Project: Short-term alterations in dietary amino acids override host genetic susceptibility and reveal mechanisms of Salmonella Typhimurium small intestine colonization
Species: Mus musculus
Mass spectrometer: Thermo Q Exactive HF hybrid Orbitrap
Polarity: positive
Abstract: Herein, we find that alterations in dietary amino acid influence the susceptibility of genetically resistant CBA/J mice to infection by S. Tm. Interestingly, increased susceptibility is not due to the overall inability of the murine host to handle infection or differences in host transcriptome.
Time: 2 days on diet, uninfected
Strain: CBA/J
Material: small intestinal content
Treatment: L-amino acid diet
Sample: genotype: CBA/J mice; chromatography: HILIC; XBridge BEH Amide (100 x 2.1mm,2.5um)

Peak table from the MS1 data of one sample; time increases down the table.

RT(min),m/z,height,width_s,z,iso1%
3.88,532.3133,9.0e5,11,-,-
3.88,104.3776,3.2e5,7,-,-
3.89,103.8373,3.8e5,7,-,-
3.89,533.3767,3.0e5,2,-,-
3.90,188.0916,1.3e6,3,-,-
3.90,539.2839,4.1e5,20,-,-
3.90,444.1860,3.1e5,4,-,-
3.90,103.8384,7.8e5,7,-,-
3.90,104.3765,7.4e5,7,-,-
3.90,668.3999,3.4e5,7,-,-
3.91,298.1143,1.0e6,6,1,13
3.91,166.0723,4.3e5,5,-,-
3.91,513.3481,4.0e5,5,-,-
3.91,261.1444,3.2e5,4,-,-
3.91,218.1386,4.5e5,6,-,-
3.91,111.0551,3.5e5,7,-,-
3.92,148.1331,3.4e6,2,-,-
3.92,265.1544,1.3e6,6,-,-
3.92,512.3442,1.5e6,7,-,-
3.92,401.2756,3.1e5,6,-,-
3.93,304.1653,3.0e5,3,-,-
3.93,336.1372,1.0e6,6,1,22
3.94,126.0661,6.6e5,5,-,-
3.94,514.2829,3.9e5,12,-,-
3.95,556.2971,6.9e5,7,-,-
3.95,74.0964,2.5e6,3,-,-
3.95,502.3232,5.1e5,10,-,-
3.95,172.1192,3.0e5,4,-,-
3.96,231.1703,3.0e6,11,1,13
3.96,76.0758,1.4e6,1,-,-
3.96,561.3564,1.2e6,10,1,30
3.97,619.4095,4.5e5,3,1,25
3.97,374.2759,3.6e5,8,1,24
3.98,570.3968,7.1e5,4,1,30
3.99,746.4614,3.1e5,9,-,-
4.00,74.0963,2.2e6,1,-,-
4.00,160.1332,1.7e6,3,1,8
4.01,160.1332,1.6e6,1,-,-
4.02,574.3517,3.0e6,7,1,32
4.02,151.1441,7.9e5,1,-,-
4.02,74.0964,2.2e6,2,-,-
4.02,102.1278,5.2e5,13,-,-
4.02,278.1974,4.4e5,9,1,18
4.03,92.0372,8.5e5,15,1,8
4.03,134.1287,1.2e6,2,-,-
4.04,614.3504,8.4e5,9,-,-
4.04,307.1220,4.0e5,8,-,-
4.05,151.1441,1.7e6,3,1,7
4.05,134.1287,1.4e6,2,-,-
4.05,513.2993,4.4e5,14,1,30
4.06,105.1103,9.9e5,2,-,-
4.06,289.2232,5.4e5,8,1,15
4.06,560.3763,3.1e5,8,1,26
4.07,105.1103,6.1e5,4,-,-
4.08,74.0964,2.0e6,2,-,-
4.08,151.1441,1.1e6,2,-,-
4.08,491.1658,7.3e5,4,1,24
4.08,721.5061,4.1e5,13,-,-
4.09,450.1392,1.9e6,8,1,25
4.09,519.3096,1.1e6,12,-,-
4.09,293.1130,7.3e5,7,-,-
4.09,433.1127,3.0e5,8,-,-
4.10,74.0964,2.2e6,2,-,-
4.11,478.2619,3.0e5,14,-,-
4.12,231.1703,1.7e6,2,-,-
4.13,74.0964,2.9e6,2,-,-
4.13,478.1706,3.6e5,8,-,-
4.14,496.2725,5.2e5,13,-,-
4.15,231.1704,2.0e6,1,-,-
4.15,112.0504,1.9e6,1,-,-
4.16,302.2073,6.1e5,8,-,-
4.16,297.1266,4.7e5,7,-,-
4.16,140.0706,7.4e5,2,-,-
4.17,160.1081,3.1e5,6,-,-
4.17,228.0978,1.2e6,2,-,-
4.18,231.1703,2.4e6,5,-,-
4.19,228.0978,2.1e6,1,-,-
4.19,140.0706,1.2e6,2,-,-
4.19,286.1508,9.5e5,7,-,-
4.21,140.0706,1.2e6,2,1,8
4.21,434.3263,9.4e5,10,-,-
4.21,104.1070,2.5e6,4,-,-
4.21,509.2889,6.1e5,6,-,-
4.23,228.0978,3.2e6,3,-,-
4.23,514.2832,3.5e5,11,1,30
4.25,228.0978,3.4e6,2,1,9
4.25,413.2754,5.3e5,8,1,22
4.25,263.1422,5.1e5,6,-,-
4.26,250.0797,1.6e6,8,1,10
4.26,92.0372,7.0e5,21,-,-
4.27,155.1291,7.3e5,3,1,10
4.27,549.3201,6.0e5,14,1,34
4.27,668.3998,5.0e5,8,1,38
4.27,467.2498,4.8e5,6,1,25
4.28,90.0916,7.6e5,3,-,-
4.28,833.4760,3.4e5,7,-,-
4.28,137.0458,2.4e6,2,-,-
4.29,295.1651,1.5e6,7,1,17
4.29,507.2732,5.6e5,7,-,-
4.30,155.1291,8.5e5,3,-,-
4.30,265.1545,7.4e5,6,1,15
4.32,160.1332,9.0e5,2,-,-
4.32,328.2228,4.5e5,16,-,-
4.32,475.0868,3.8e5,7,-,-
4.32,113.0537,6.2e5,2,-,-
4.33,528.3166,3.2e6,13,1,29
4.33,496.1783,2.2e6,5,1,21
4.33,533.2720,9.6e5,13,-,-
4.34,500.1664,1.8e6,5,1,20
4.34,394.1759,3.5e5,8,-,-
4.34,160.1332,1.8e6,2,-,-
4.35,526.3137,2.9e6,6,1,26
4.35,269.0879,3.1e6,7,1,11
4.35,273.0760,2.6e6,6,1,11
4.35,541.1566,8.4e5,5,-,-
4.35,317.1134,3.6e5,6,-,-
4.35,545.1448,3.2e5,6,1,25
4.36,563.1385,6.3e5,6,1,26
4.36,537.1686,5.8e5,5,1,23
4.36,559.1505,4.4e5,6,-,-
4.37,313.1252,4.4e5,6,-,-
4.37,160.1332,2.9e6,2,-,-
4.37,287.1461,8.5e5,4,-,-
4.37,319.1763,5.6e5,6,1,18
4.37,127.1229,3.8e5,8,-,-
4.38,291.0698,2.2e6,8,-,-
4.38,295.0581,1.7e6,8,1,12
4.38,104.1071,9.7e5,1,-,-
4.39,160.1332,3.1e6,1,1,8
4.39,328.1362,1.5e6,5,1,13
4.40,332.1243,1.2e6,5,1,13
4.41,104.1070,8.5e5,3,-,-
4.43,141.0339,2.7e6,2,-,-
4.44,401.2756,3.2e5,6,1,20
4.44,152.0567,1.4e6,2,-,-
4.44,120.1019,6.9e5,7,-,-
4.45,316.2229,5.6e5,6,-,-
4.45,137.0457,2.2e6,2,-,-
4.45,111.0552,9.3e5,17,-,-
4.48,516.1169,4.2e5,7,1,21
4.48,360.2013,4.9e5,6,1,18
4.49,290.0858,3.9e5,4,1,10
4.49,192.0880,3.2e5,8,-,-
4.50,329.1493,5.2e5,6,1,20
4.51,302.1498,1.3e6,4,1,16
4.51,505.1449,4.4e5,3,1,32
4.52,285.0753,1.7e6,5,1,18
4.52,302.2073,6.5e5,13,-,-
4.52,420.2226,1.0e6,4,1,23
4.52,568.2911,6.1e5,7,1,29
4.52,135.0301,4.7e5,6,1,8
4.53,120.1019,1.7e6,8,-,-
4.53,138.0550,8.6e5,6,1,8
4.53,475.1345,7.3e5,4,1,25
4.53,118.0861,5.7e5,63,-,-
4.53,153.0600,1.6e6,6,1,5
4.53,153.0537,5.2e5,6,-,-
4.53,528.2991,4.2e5,6,-,-
4.56,255.0649,2.9e6,7,1,17
4.56,362.2170,2.1e6,7,1,19
4.56,107.7723,3.1e5,7,-,-
4.56,246.1336,4.0e5,14,1,18
4.57,102.1278,5.8e5,47,-,-
4.57,214.0710,4.1e5,8,-,-
4.58,715.0634,1.2e6,8,-,-
4.58,713.0664,1.4e6,8,-,-
4.58,711.0694,1.1e6,8,1,14
4.58,717.0605,6.2e5,8,-,-
4.58,709.0723,5.8e5,8,1,15
4.60,532.2938,1.0e6,9,1,30
4.60,153.0600,6.8e5,2,-,-
4.60,190.0710,4.4e5,7,-,-
4.60,126.0219,3.2e5,6,-,-
4.60,172.0968,5.3e5,7,-,-
4.60,375.1872,4.5e5,6,1,17
4.61,700.3858,6.2e5,8,2,83
4.62,549.3202,1.3e6,8,1,29
4.62,92.0372,6.4e5,17,-,-
4.62,116.0705,3.6e5,33,-,-
4.62,597.2872,1.4e6,8,1,29
4.62,479.1910,3.5e5,5,-,-
4.62,249.1267,4.4e5,7,1,14
4.63,137.0710,1.9e6,1,-,-
4.65,473.2969,3.3e5,5,-,-
4.65,332.2178,5.8e5,6,-,-
4.65,154.0975,3.0e5,7,-,-
4.66,111.0552,1.5e6,18,-,-
4.66,182.0813,1.3e6,5,1,11
4.66,391.2072,1.0e6,5,1,18
4.66,448.1236,7.5e5,3,1,23
4.66,475.1346,3.9e5,3,1,25
4.67,476.1550,1.3e6,3,1,24
4.67,333.2017,3.5e5,5,1,16
4.68,204.1231,3.3e6,1,-,-
4.68,670.3793,6.6e5,5,1,37
4.69,138.0745,1.6e6,1,-,-
4.71,494.8114,3.2e5,1,-,-
4.71,74.0964,3.4e6,1,-,-
4.72,263.1389,8.3e5,6,1,15
4.73,146.0924,2.7e6,1,-,-
4.76,205.0972,2.0e6,1,-,-
4.76,188.0706,1.5e6,1,-,-
4.76,290.1596,5.3e5,6,-,-
4.76,494.8113,3.4e5,2,-,-
4.77,147.0957,5.4e5,2,1,12
4.77,914.5182,4.2e5,5,1,30
4.78,347.0905,3.9e5,6,1,14
4.79,913.5148,8.0e5,6,-,-
4.79,111.0552,1.3e6,7,-,-
4.79,191.0894,2.3e6,2,-,-
4.79,463.2580,3.7e5,7,1,23
4.80,120.0807,3.1e6,1,-,-
4.80,154.0611,6.0e5,6,1,7
4.80,366.2021,4.0e5,7,-,-
4.81,550.3233,9.0e5,6,1,31
4.81,452.1548,6.3e5,6,1,24
4.81,748.4234,4.2e5,6,1,42
4.81,639.2180,3.7e5,4,1,31
4.83,295.1651,1.1e6,6,-,-
4.83,128.1309,1.5e6,1,-,-
4.83,206.1005,2.9e6,3,1,4
4.84,118.0650,7.2e5,3,-,-
4.84,157.0761,7.0e5,6,1,12
4.84,334.1794,3.8e5,4,1,17
4.84,132.0808,3.7e5,6,-,-
4.84,128.1309,2.6e6,1,-,-
4.84,159.0917,1.3e6,6,1,14
4.84,410.1901,3.4e5,5,-,-
4.84,242.1862,3.3e5,6,1,16
4.84,527.0488,3.0e5,6,1,37
4.85,302.2072,1.3e6,7,1,18
4.85,412.2055,1.0e6,4,-,-
4.85,492.2812,3.5e5,4,1,28
4.85,175.1398,1.1e6,2,-,-
4.85,192.0927,6.9e5,6,1,7
4.85,173.1302,6.9e5,2,-,-
4.85,144.0808,4.9e5,6,-,-
4.85,166.0817,4.1e5,2,-,-
4.85,348.1552,3.8e5,7,-,-
4.85,162.1105,3.2e5,7,-,-
4.86,409.1867,1.5e6,5,-,-
4.86,206.1005,3.1e6,4,1,6
4.86,373.2443,3.1e6,6,1,17
4.86,146.1175,7.7e5,2,-,-
4.86,149.0597,4.6e5,2,-,-
4.86,421.2434,4.3e5,7,1,23
4.86,506.2957,3.2e5,6,1,26
4.86,288.1916,1.2e6,5,-,-
4.86,209.1193,1.1e6,6,1,5
4.86,395.2263,1.0e6,6,-,-
4.86,118.0650,9.2e5,2,-,-
4.86,146.0601,8.3e5,6,1,11
4.86,324.1891,3.7e5,8,1,27
4.87,374.2284,4.1e5,5,1,19
4.87,565.1550,3.4e5,7,1,30
4.87,121.0841,3.1e6,7,1,4
4.87,310.1734,7.7e5,5,1,15
4.87,359.2286,6.1e5,13,1,21
4.87,149.0598,5.7e5,4,1,13
4.87,484.3127,5.2e5,5,1,30
4.87,179.1179,3.9e5,8,-,-
4.87,249.0609,3.4e5,7,-,-
4.88,167.0834,3.3e5,5,-,-
4.88,227.0790,1.6e6,5,1,12
4.88,230.0979,6.0e5,5,1,13
4.89,381.2105,3.3e5,7,-,-
4.89,103.0543,3.2e6,6,-,-
4.89,131.0492,6.7e5,6,-,-
4.89,239.1365,4.7e5,5,-,-
4.89,107.0491,4.3e5,6,-,-
4.89,76.0758,3.7e5,5,-,-
4.89,109.0918,3.1e5,6,-,-
4.90,173.1303,1.5e6,5,1,11
4.90,102.1278,4.9e5,3,-,-
4.90,387.2599,4.3e5,5,1,22
4.90,91.0545,3.6e5,7,-,-
4.90,235.1189,8.6e5,8,1,19
4.90,481.2575,4.7e5,6,-,-
4.90,127.1247,1.2e6,6,1,11
4.90,189.0740,1.1e6,2,-,-
4.91,305.1606,5.1e5,6,1,17
4.91,215.1390,4.7e5,6,1,12
4.91,399.2600,4.7e5,11,1,27
4.91,587.1370,4.0e5,7,-,-
4.92,524.2537,2.7e6,5,1,23
4.92,546.2356,1.7e6,5,1,27
4.92,429.2706,1.2e6,11,1,26
4.92,428.2043,3.6e5,6,-,-
4.93,210.0502,4.1e5,6,-,-
4.93,111.0552,1.3e6,8,-,-
4.93,874.4411,3.8e5,11,-,-
4.94,451.2525,6.4e5,9,1,24
4.96,162.0761,5.5e5,10,1,10
4.96,256.1767,3.1e5,7,1,15
4.97,254.1110,4.2e5,5,-,-
4.97,789.4501,3.2e5,7,1,41
4.97,232.1292,7.4e5,6,1,10
4.99,173.1303,3.6e5,3,-,-
5.01,164.1282,8.2e5,3,-,-
5.01,308.1966,4.8e5,6,-,-
5.01,157.1085,2.0e6,2,-,-
5.01,679.3830,7.0e5,6,1,40
5.02,263.1389,2.0e6,7,-,-
5.02,513.2377,8.3e5,5,1,23
5.02,141.0658,4.7e5,5,-,-
5.03,403.2185,4.8e5,4,1,22
5.04,157.1084,2.5e6,2,1,8
5.04,302.1497,7.8e5,7,-,-
5.04,300.1916,5.5e5,6,1,18
5.04,534.2957,4.6e5,4,1,27
5.04,264.1422,3.6e5,7,-,-
5.04,535.2196,3.5e5,5,-,-
5.04,294.1058,3.3e5,5,-,-
5.04,303.1313,3.1e5,4,-,-
5.04,281.1495,1.7e6,4,1,16
5.04,663.3881,5.4e5,5,1,36
5.05,249.1267,1.8e6,5,1,9
5.06,176.0658,4.1e5,9,1,10
5.07,303.1912,7.1e5,6,-,-
5.07,549.3202,1.3e6,7,1,28
5.07,257.0742,5.2e5,5,1,11
5.07,642.3480,4.3e5,5,1,43
5.07,532.2936,3.1e5,9,-,-
5.08,600.2913,5.5e5,20,-,-
5.08,74.0964,3.4e6,6,-,-
5.08,392.2028,4.1e5,6,1,19
5.08,283.0899,8.5e5,5,1,12
5.08,244.0928,7.8e5,7,-,-
5.08,266.0746,3.6e5,5,-,-
5.09,112.0504,8.2e5,7,1,5
5.10,111.0552,1.2e6,9,-,-
5.10,261.1080,7.0e5,6,-,-
5.10,413.1827,4.6e5,4,-,-
5.11,74.0964,3.3e6,1,-,-
5.11,118.0861,1.7e6,5,-,-
5.11,391.2007,8.8e5,6,-,-
5.11,713.4552,6.1e5,6,1,41
5.12,172.1081,3.0e5,5,-,-
5.13,447.0919,6.0e5,10,-,-
5.14,254.1611,2.4e6,5,1,11
5.14,229.1547,1.8e6,4,-,-
5.14,346.1759,6.0e5,5,1,20
5.16,229.1547,2.4e6,1,-,-
5.17,565.1550,1.4e6,5,1,30
5.17,531.3098,1.2e6,5,-,-
5.17,613.2623,8.4e5,6,-,-
5.17,616.2217,7.2e5,6,1,18
5.17,318.2022,3.5e5,7,-,-
5.18,118.0861,1.2e6,1,-,-
5.19,271.1651,4.7e5,6,-,-
5.19,532.3131,3.5e5,5,-,-
5.20,384.1763,9.7e5,5,1,20
5.20,513.2992,3.8e5,5,-,-
5.20,693.3623,3.2e5,6,-,-
5.20,313.1215,1.5e6,5,1,15
5.20,581.2750,8.3e5,4,1,30
5.20,145.1084,4.9e5,5,1,6
5.20,116.0705,4.6e5,42,-,-
5.20,412.1647,3.9e5,12,-,-
5.20,544.3114,3.4e5,7,-,-
5.21,943.5255,2.7e6,5,1,53
5.22,229.1547,3.1e6,8,1,12
5.22,305.0766,3.3e5,5,-,-
5.23,118.0861,2.4e6,4,1,6
5.23,965.5073,6.6e5,7,1,56
5.23,288.1916,5.4e5,7,1,15
5.23,100.0758,3.8e5,5,-,-
5.24,172.0968,3.3e5,6,1,8
5.24,289.1392,4.7e5,6,1,13
5.24,530.0962,3.3e5,6,-,-
5.25,215.1391,1.4e6,1,-,-
5.26,345.2131,1.5e6,6,-,-
5.26,276.1342,4.0e5,7,-,-
5.27,280.1654,5.2e5,6,-,-
5.27,308.1966,3.4e5,7,1,19
5.28,325.1392,1.3e6,6,1,18
5.28,294.1811,9.2e5,5,1,16
5.28,367.1950,7.1e5,5,1,17
5.28,679.3829,6.4e5,10,1,32
5.29,240.1454,4.3e5,6,1,12
5.29,461.2425,4.7e5,6,1,25
5.30,609.2507,1.3e6,5,1,29
5.30,445.2654,4.4e5,4,-,-
5.30,517.2767,4.2e5,4,1,25
5.31,74.0964,3.2e6,2,-,-
5.31,693.3622,3.9e5,6,-,-
5.31,494.8114,3.2e5,2,1,14
5.32,150.1125,4.1e5,6,-,-
5.32,359.2286,2.5e6,4,1,18
5.32,202.1186,1.2e6,4,-,-
5.32,347.0946,1.6e6,4,1,12
5.32,237.1234,1.1e6,4,1,13
5.32,381.2105,8.4e5,4,1,19
5.32,614.3868,6.8e5,4,-,-
5.32,456.2072,5.8e5,5,1,23
5.32,176.0658,4.0e5,8,-,-
5.33,152.0567,4.3e5,2,-,-
5.33,320.1638,3.0e5,5,1,19
5.34,131.1179,3.8e5,5,1,12
5.34,244.0791,3.6e5,7,1,11
